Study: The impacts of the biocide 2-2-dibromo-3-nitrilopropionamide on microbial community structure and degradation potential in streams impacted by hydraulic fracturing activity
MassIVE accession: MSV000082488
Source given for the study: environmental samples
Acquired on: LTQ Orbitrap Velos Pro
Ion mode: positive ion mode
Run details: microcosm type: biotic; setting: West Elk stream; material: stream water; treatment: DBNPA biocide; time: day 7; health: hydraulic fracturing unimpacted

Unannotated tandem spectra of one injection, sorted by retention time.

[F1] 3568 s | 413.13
368.0766	1000
395.0662	374
395.1238	353
396.0697	62

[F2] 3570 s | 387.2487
337.2122	211
355.2227	293
369.2383	1000

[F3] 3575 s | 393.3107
266.2478	68
357.2902	77
375.3004	1000
393.3109	292

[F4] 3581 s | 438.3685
202.0499	50
340.3192	53
393.3100	97
394.1391	89
394.3146	1000
412.0722	67
412.0953	341
413.0849	63
422.1138	328

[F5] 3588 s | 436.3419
209.1648	230
210.1488	181
210.1683	92
211.1521	60
226.1914	516
227.1947	203
228.1593	53
335.2441	50
336.2281	1000
337.2316	682
391.3418	51
417.3223	253
418.3258	280
436.3363	47

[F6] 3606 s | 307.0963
121.0285	893
213.0547	1000
307.0963	299

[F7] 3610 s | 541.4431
150.9803	62
201.1022	955
208.1752	69
224.1373	59
254.9435	61
273.0609	52
288.0625	60
293.2255	59
312.3211	70
317.0440	59
333.9161	64
341.3235	149
371.6943	55
410.6518	70
428.2555	67
453.3424	484
488.2864	61
496.1216	76
496.3932	304
523.1134	1000

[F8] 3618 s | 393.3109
266.2479	86
357.2904	83
375.3006	1000
376.3041	79
393.3110	363

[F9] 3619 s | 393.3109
375.3006	878
376.3039	1000
393.3110	108

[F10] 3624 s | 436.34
209.1648	229
210.1488	162
210.1681	61
211.1523	42
226.1915	507
227.1948	146
335.2443	59
336.2281	1000
337.2316	520
417.3223	322
418.3258	234
436.3361	69

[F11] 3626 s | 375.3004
231.2108	221
248.2374	42
249.2213	564
266.2478	1000
291.2067	42
305.2222	65
357.2280	42
357.2900	465
375.3005	162

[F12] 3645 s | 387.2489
337.2122	210
355.2227	286
369.2383	1000

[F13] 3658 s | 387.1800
263.0914	51
281.1019	126
337.2122	237
355.2227	274
369.2383	1000

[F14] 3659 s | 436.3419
209.1649	249
210.1488	168
210.1682	68
211.1524	55
226.1915	542
227.1949	178
335.2444	51
336.2282	1000
337.2317	629
417.3224	322
418.3260	299
436.3367	54

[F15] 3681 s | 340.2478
210.1489	277
227.1754	175
228.1592	60
267.7226	47
276.7277	1000
277.2293	295
283.2632	122
295.1750	49
322.0346	318
324.9863	171
331.2541	681
331.7558	269

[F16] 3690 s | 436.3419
167.8882	62
209.1646	176
210.1682	145
211.1525	146
214.8316	70
216.8288	68
226.1917	216
227.1945	383
238.1933	70
243.1426	61
293.0428	73
313.2445	60
317.0711	60
318.2132	72
319.0758	58
325.4049	58
336.2276	112
337.2320	701
338.2347	1000
392.2877	485
392.3462	110
418.3256	194
419.3293	493
436.3361	175

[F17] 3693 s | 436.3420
209.1648	233
210.1488	180
210.1682	69
211.1522	60
226.1914	549
227.1949	146
228.1594	40
335.2441	43
336.2281	1000
337.2316	721
417.3222	329
418.3257	285
436.3360	40

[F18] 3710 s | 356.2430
209.9250	42
214.0496	44
244.2775	46
258.8628	49
266.9987	196
267.9983	265
285.0086	72
286.0096	158
289.3203	40
311.1670	393
311.1852	1000
311.2180	47
322.0351	55
329.1769	90
335.1403	42
338.2155	478
338.3783	164

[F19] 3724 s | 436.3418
153.0465	41
209.1650	209
210.1492	77
210.1685	211
211.1522	135
211.1710	42
226.1914	344
227.1950	512
228.1984	161
229.1620	60
334.8210	40
336.2286	315
337.2318	958
338.2345	1000
343.6693	41
366.2658	41
392.2867	96
392.3448	124
401.0866	45
405.1179	45
407.8258	45
418.3263	284
419.3291	445
436.3361	144

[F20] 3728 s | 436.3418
209.1649	206
210.1489	149
210.1682	64
211.1522	47
226.1915	488
227.1948	147
335.2440	46
336.2282	1000
337.2317	514
417.3223	316
418.3259	225
436.3365	79

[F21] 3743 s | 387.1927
331.1304	1000
337.2121	115
355.2227	147
369.2383	511

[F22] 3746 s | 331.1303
175.0155	1000
181.0260	61
202.0499	63
227.0468	119
231.0780	295
232.0388	55
243.0038	58
275.0680	969
287.1274	41
303.0763	66

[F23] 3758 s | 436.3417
209.1647	156
210.1492	132
210.1685	173
211.1523	126
226.1915	316
227.1949	450
228.1992	90
229.1646	60
275.1798	45
307.2398	46
336.2282	260
336.2487	54
337.2317	1000
337.3065	44
338.2345	904
392.2873	142
392.3464	80
418.3260	333
419.3292	514
436.3362	149

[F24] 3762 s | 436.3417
209.1649	215
210.1488	169
210.1682	80
211.1525	48
226.1915	551
227.1949	170
335.2443	52
336.2282	1000
337.2317	577
417.3224	300
418.3260	245
436.3367	52

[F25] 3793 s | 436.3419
142.8171	41
159.1180	43
170.1038	42
209.1647	120
210.1478	99
210.1681	192
211.1520	159
211.1710	53
226.1916	363
227.1947	368
228.1984	120
242.0660	44
261.2042	44
264.8318	42
336.2277	222
337.2317	1000
338.2347	810
361.7192	46
392.2878	319
392.3441	97
418.3255	316
419.3293	520
436.3368	181

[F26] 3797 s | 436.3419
209.1649	237
210.1489	180
210.1683	74
211.1522	50
226.1915	514
227.1948	172
335.2445	49
336.2282	1000
337.2316	602
417.3224	286
418.3258	260
436.3361	60

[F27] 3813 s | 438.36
170.0271	59
190.9975	68
227.1955	107
231.0612	72
233.8550	72
234.9803	85
238.2071	71
247.8086	59
302.6928	62
306.3501	63
337.2325	175
338.2348	234
339.2715	68
357.2783	445
381.3721	101
392.2880	146
393.2908	1000
393.3251	128
411.0611	82
412.0822	370
413.9719	64
419.3293	134

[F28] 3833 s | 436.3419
209.1649	224
210.1488	183
210.1683	93
211.1523	75
226.1914	581
227.1948	237
228.1595	48
326.2797	44
335.2440	56
336.2281	1000
337.2317	754
391.3421	82
417.3223	316
418.3259	352
436.3364	48

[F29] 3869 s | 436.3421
209.1648	239
210.1489	162
210.1683	75
211.1521	56
226.1914	524
227.1948	184
335.2441	43
336.2281	1000
337.2316	637
391.3419	128
417.3222	304
418.3257	260
436.3360	48

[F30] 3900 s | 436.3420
209.1648	205
210.1490	197
210.1682	103
211.1521	77
226.1914	543
227.1949	279
228.1590	46
335.2450	53
336.2281	952
337.2315	1000
391.3420	205
417.3224	324
418.0603	78
418.3257	422
436.3372	53

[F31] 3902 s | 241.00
222.9930	1000
223.9770	561
241.0035	465

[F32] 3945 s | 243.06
169.0270	413
187.0376	908
197.0332	411
197.0583	773
215.0688	120
225.0645	1000
225.9774	70

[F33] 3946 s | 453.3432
209.1649	360
210.1489	69
210.1683	56
226.1915	113
336.2283	228
337.2318	58
417.3226	55
435.3331	1000
436.3364	695
453.3435	60

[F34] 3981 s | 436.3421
209.1648	182
210.1489	145
210.1684	141
211.1523	80
226.1914	389
227.1948	253
336.2281	614
337.2317	1000
391.2844	142
417.3223	118
418.0604	49
418.3259	372

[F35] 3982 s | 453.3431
209.1649	221
210.1488	42
210.1682	49
226.1914	68
336.2282	144
337.2316	59
435.3331	558
436.3363	1000

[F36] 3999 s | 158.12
113.0597	101
114.0914	409
140.1070	1000

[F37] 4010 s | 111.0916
63.0496	749
64.8843	754
69.9692	906
83.1111	1000
106.1289	896

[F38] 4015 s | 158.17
113.0597	103
114.0914	414
140.1070	1000

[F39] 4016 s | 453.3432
209.1649	163
210.1683	40
226.1913	53
336.2281	93
337.2316	56
435.3330	324
436.3364	1000

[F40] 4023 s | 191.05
116.9871	174
119.0028	100
129.9586	448
144.9821	425
145.0271	55
145.9899	1000
146.9977	59
162.9561	44
162.9925	49
163.0376	43
164.0003	47
175.0488	314
175.9639	66
